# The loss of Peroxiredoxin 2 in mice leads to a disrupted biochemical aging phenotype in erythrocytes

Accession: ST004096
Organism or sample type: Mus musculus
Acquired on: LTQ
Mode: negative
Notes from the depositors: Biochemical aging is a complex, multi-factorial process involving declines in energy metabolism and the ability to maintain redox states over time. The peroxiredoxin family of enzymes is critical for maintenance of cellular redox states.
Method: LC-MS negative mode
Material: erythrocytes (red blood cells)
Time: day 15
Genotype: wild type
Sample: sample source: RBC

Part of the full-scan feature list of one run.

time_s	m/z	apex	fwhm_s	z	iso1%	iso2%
350	414.1	3.2e3	7	-	-	-
351	407.2	1.1e4	4	-	-	-
351	808.4	9.8e3	6	-	-	-
351	519.5	9.3e3	11	-	-	-
351	748.5	8.4e3	3	-	-	-
351	636.7	6.1e3	15	-	-	-
351	644.6	5.8e3	18	-	-	-
351	415.3	5.8e3	8	-	-	-
351	580.1	5.2e3	7	-	-	-
351	178.1	4.9e3	5	-	-	-
351	372.4	4.6e3	2	-	-	-
351	695.7	4.5e3	4	-	-	-
351	587.5	4.5e3	11	-	-	-
351	606.6	4.3e3	4	-	-	-
351	843.9	4.0e3	6	-	-	-
351	247.2	3.9e3	4	-	-	-
351	217.1	3.9e3	17	-	-	-
351	455.9	3.8e3	3	-	-	-
351	905.8	3.1e3	6	-	-	-
351	194.3	3.1e3	3	-	-	-
351	809.0	8.3e3	4	-	-	-
351	619.9	7.0e3	4	-	-	-
351	793.6	6.8e3	2	-	-	-
351	805.9	5.8e3	5	-	-	-
351	680.2	5.3e3	5	-	-	-
351	371.3	4.9e3	9	-	-	-
351	425.4	4.9e3	5	-	-	-
351	724.3	3.6e3	4	-	-	-
351	849.1	3.6e3	5	-	-	-
351	340.2	3.4e3	7	-	-	-
351	665.6	3.4e3	3	-	-	-
351	378.5	2.9e3	6	-	-	-
351	752.5	2.4e3	3	-	-	-
352	402.3	7.0e3	2	-	-	-
352	354.5	6.7e3	2	-	-	-
352	679.5	6.6e3	5	-	-	-
352	399.3	6.3e3	7	-	-	-
352	464.9	5.9e3	3	-	-	-
352	735.4	4.7e3	3	-	-	-
352	842.6	4.6e3	2	-	-	-
